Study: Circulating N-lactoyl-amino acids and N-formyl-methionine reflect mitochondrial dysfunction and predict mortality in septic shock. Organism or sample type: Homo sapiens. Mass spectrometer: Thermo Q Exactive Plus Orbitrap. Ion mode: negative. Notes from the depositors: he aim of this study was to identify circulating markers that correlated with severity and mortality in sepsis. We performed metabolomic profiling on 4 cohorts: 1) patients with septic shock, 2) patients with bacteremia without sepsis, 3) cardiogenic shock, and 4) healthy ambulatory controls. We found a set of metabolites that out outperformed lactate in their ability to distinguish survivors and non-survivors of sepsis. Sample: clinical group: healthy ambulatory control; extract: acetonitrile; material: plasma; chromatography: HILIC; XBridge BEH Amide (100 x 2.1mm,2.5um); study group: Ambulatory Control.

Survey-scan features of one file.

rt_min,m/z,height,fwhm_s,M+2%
1.45,269.212,1.0e6,6,-
1.45,73.030,9.6e5,16,-
1.45,214.833,8.0e5,4,-
1.45,146.061,6.7e5,5,-
1.45,212.835,6.4e5,4,-
1.45,103.957,6.2e5,4,-
1.45,205.867,6.0e5,4,-
1.45,87.045,5.5e5,9,-
1.45,105.955,3.0e5,4,-
1.45,417.192,2.7e5,5,-
1.45,248.973,2.5e5,6,-
1.45,312.823,2.3e5,9,-
1.45,327.160,2.2e5,6,-
1.45,319.228,2.1e5,6,-
1.45,158.054,1.9e5,5,-
1.45,176.072,1.2e5,7,-
1.45,313.181,1.2e5,5,-
1.45,158.067,1.2e5,6,-
1.45,324.255,7.9e4,5,-
1.47,267.197,9.6e5,6,-
1.47,125.900,8.1e5,7,-
1.47,142.051,8.1e5,7,-
1.47,191.108,6.4e5,12,-
1.47,892.607,4.4e5,5,20
1.47,155.874,4.1e5,5,-
1.47,185.155,4.1e5,5,-
1.47,127.897,3.6e5,6,-
1.47,187.051,3.4e5,5,-
1.47,219.139,3.3e5,6,-
1.47,201.918,3.2e5,5,-
1.47,852.614,2.9e5,5,-
1.47,890.592,2.6e5,4,-
1.47,157.872,2.2e5,5,-
1.47,850.599,1.9e5,5,-
1.47,471.164,1.8e5,5,-
1.47,221.118,1.5e5,5,-
1.47,338.270,1.4e5,5,-
1.47,174.056,1.2e5,6,-
1.47,283.228,7.4e4,8,-
1.47,236.971,6.7e4,23,-
